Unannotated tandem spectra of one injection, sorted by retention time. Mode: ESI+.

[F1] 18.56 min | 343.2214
343.221,100.0
315.227,73.3
233.149,10.4
261.144,2.7

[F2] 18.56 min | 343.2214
325.219,100.0
315.291,87.6
287.235,44.3
240.194,36.7
307.253,14.0
327.035,11.8
233.149,11.3
301.226,8.6
324.290,7.6
297.263,7.4
299.217,7.1
283.210,6.8
269.297,6.6
316.205,6.5
231.059,6.4
259.206,6.2
273.205,5.3
311.264,4.9

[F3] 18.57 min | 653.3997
635.329,100.0
597.333,63.3
391.136,60.6
636.389,39.9
335.082,25.9
183.995,23.8
637.226,16.1
377.195,15.4
493.378,15.4
530.382,11.4
623.396,11.3
468.428,10.9
259.176,10.4
341.346,9.0
618.396,9.0
541.375,8.6
291.263,8.1
607.489,7.4

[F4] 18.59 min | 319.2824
151.058,100.0
301.210,32.2
257.211,21.5
133.039,17.0
89.066,15.3
249.137,7.4
221.183,3.9
273.228,3.7
263.150,3.1

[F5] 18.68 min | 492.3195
403.174,100.0
184.072,58.9
380.167,48.8
436.228,45.9
418.220,37.1
386.308,26.4
324.104,21.0
456.385,19.5
385.303,17.5
362.157,17.3
195.138,16.1
379.165,15.8
323.100,13.9
197.020,12.7
363.176,12.0
300.285,11.3
288.294,10.7
361.150,10.3

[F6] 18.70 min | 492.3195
475.315,100.0
436.246,29.2
474.299,20.8
419.248,11.2
476.085,9.2
403.265,8.0
456.325,5.4
435.300,5.1
421.285,4.7
457.349,4.4
483.995,3.9
447.402,3.4
422.255,3.3
477.050,3.0

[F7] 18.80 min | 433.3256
333.230,100.0
363.245,66.8
433.330,62.5
415.310,23.4
403.315,14.1
345.215,8.0
401.147,4.1

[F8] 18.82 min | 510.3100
369.287,100.0
184.072,90.3
367.281,24.6
368.284,18.8
104.106,13.1
185.075,4.2

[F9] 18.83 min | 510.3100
369.264,100.0
367.243,22.7
368.252,19.8
492.362,10.1
184.002,6.2
493.312,5.6

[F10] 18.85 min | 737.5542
720.557,100.0
719.504,40.1
677.545,21.7
681.773,16.9
701.535,13.3
702.526,12.7
639.592,10.9
263.264,9.5
291.342,8.6
682.460,8.2
707.534,7.2
419.277,6.9
292.235,6.1
703.390,5.8
680.468,5.6
552.558,5.6
691.463,5.3
335.364,5.2

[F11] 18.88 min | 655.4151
637.426,100.0
599.256,81.0
183.995,24.0
638.171,24.0
259.091,17.1
581.424,10.5
600.284,9.9
543.274,6.1
298.229,4.9
636.791,4.6
255.106,4.5
625.296,4.1
341.261,3.7
371.213,3.6
596.984,3.6
184.996,3.1

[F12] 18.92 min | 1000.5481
549.312,100.0
759.420,64.2
833.453,56.4
741.434,48.6
965.523,29.1
793.437,19.7
475.233,13.6
982.577,8.2
569.314,7.6
457.277,6.5
265.243,5.7
964.849,4.6
327.203,4.3
983.591,4.1
740.772,3.1

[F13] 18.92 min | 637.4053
259.168,100.0
637.406,86.4
219.173,15.4
260.171,10.0
581.343,4.0
203.105,3.7

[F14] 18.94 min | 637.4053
259.120,100.0
637.410,61.2
581.331,16.7
203.053,9.3
260.132,3.8

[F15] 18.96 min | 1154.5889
1137.601,100.0
1043.596,67.6
987.546,38.3
1119.592,33.6
1025.660,24.8
1003.542,22.4
703.435,21.0
419.161,19.7
759.554,14.4
853.523,14.3
1136.628,13.5
741.474,11.2
611.391,11.0
609.357,8.8
893.493,8.4
325.267,7.4
1069.906,7.2
1118.475,6.7

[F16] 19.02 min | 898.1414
524.081,100.0
339.954,10.9
881.003,10.5
542.057,8.6

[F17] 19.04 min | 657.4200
639.476,100.0
640.380,33.2
601.322,23.4
627.455,20.3
638.874,20.0
611.426,14.9
597.669,10.4
583.456,8.5
622.429,7.8
341.338,7.2
357.197,7.0
621.397,5.8
516.474,5.6
598.705,4.9
600.497,4.8
649.137,4.4
299.304,4.0
259.181,3.9

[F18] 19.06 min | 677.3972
660.428,100.0
617.431,71.6
659.417,9.5
184.016,7.5
647.489,3.7

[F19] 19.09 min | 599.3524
582.249,100.0
581.327,90.1
313.213,48.4
543.173,30.5
590.528,23.5
259.126,20.4
563.441,12.6
539.238,10.9
184.008,10.3
553.344,8.7
529.531,6.4
339.307,5.6
470.254,5.4
544.284,5.4
569.338,5.2
341.307,3.7
441.407,3.7
583.102,3.7

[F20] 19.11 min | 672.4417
655.464,100.0
459.252,26.1
654.150,14.5
613.367,6.2
656.077,4.0
636.557,3.3

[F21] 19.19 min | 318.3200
106.085,100.0
107.089,32.6
108.090,6.8
299.312,4.2

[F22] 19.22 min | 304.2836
242.218,100.0
286.229,33.5
122.036,30.9
256.259,27.9
212.181,26.3
248.141,24.4
287.243,24.1
247.155,20.3
102.049,12.2
258.214,11.3
285.203,9.3
243.200,8.8
257.192,7.9
244.254,3.7
191.130,3.6

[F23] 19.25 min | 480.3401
339.282,100.0
462.284,67.4
240.055,12.7
104.090,11.2
180.976,8.2
184.029,4.6
424.247,4.0
463.343,3.9

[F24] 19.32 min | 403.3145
333.234,100.0
315.197,39.1
251.108,30.2
385.238,13.8
303.176,9.2
347.145,8.9
343.210,6.0
321.211,4.5

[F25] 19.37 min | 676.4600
184.072,100.0
119.085,25.7
120.088,6.4
324.186,4.1
133.064,3.2

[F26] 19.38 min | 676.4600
603.366,100.0
659.464,76.6
547.302,50.5
546.310,39.9
602.421,31.8
641.442,26.7
184.021,23.6
658.774,22.4
564.364,12.7
585.381,10.4
545.334,7.0
601.559,6.0
563.346,3.9
529.327,3.9
604.291,3.1

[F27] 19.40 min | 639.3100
582.333,100.0
583.255,48.6
581.446,14.9
527.307,3.6
526.266,3.3

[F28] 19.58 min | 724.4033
364.265,100.0
707.573,47.8
706.529,45.4
361.276,27.6
668.390,10.7
675.541,10.1
690.543,9.7
626.540,9.5
694.521,9.3
681.556,7.6
689.544,7.0
715.817,6.7
637.442,6.4
692.573,5.5
583.537,5.3
472.424,4.0
650.424,3.7
688.418,3.5

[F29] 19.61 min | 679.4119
679.420,100.0
662.436,35.6
661.379,7.1
619.399,2.5
184.078,2.3
528.406,1.4
538.490,1.2
623.427,1.1

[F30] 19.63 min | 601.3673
571.353,100.0
584.365,28.0
583.394,27.1
401.200,22.0
201.053,18.8
592.989,18.2
545.337,15.7
529.289,13.7
481.016,12.1
351.169,12.1
455.353,9.9
565.386,9.0
319.235,7.7
255.120,7.1
341.224,6.4
313.219,6.3
265.293,5.9
263.194,4.6

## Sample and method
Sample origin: Homo sapiens
Mass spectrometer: LTQ Orbitrap Velos
Preparation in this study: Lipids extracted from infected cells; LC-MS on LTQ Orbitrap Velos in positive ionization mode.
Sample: strain: 2B4; time: 72 h post-infection; treatment: icSARS-CoV delta ORF6 mutant infection; method: lipidomics, positive ionization, LTQ Orbitrap Velos; material: cells; dose: MOI 5
Data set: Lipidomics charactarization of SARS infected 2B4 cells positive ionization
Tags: proteomics
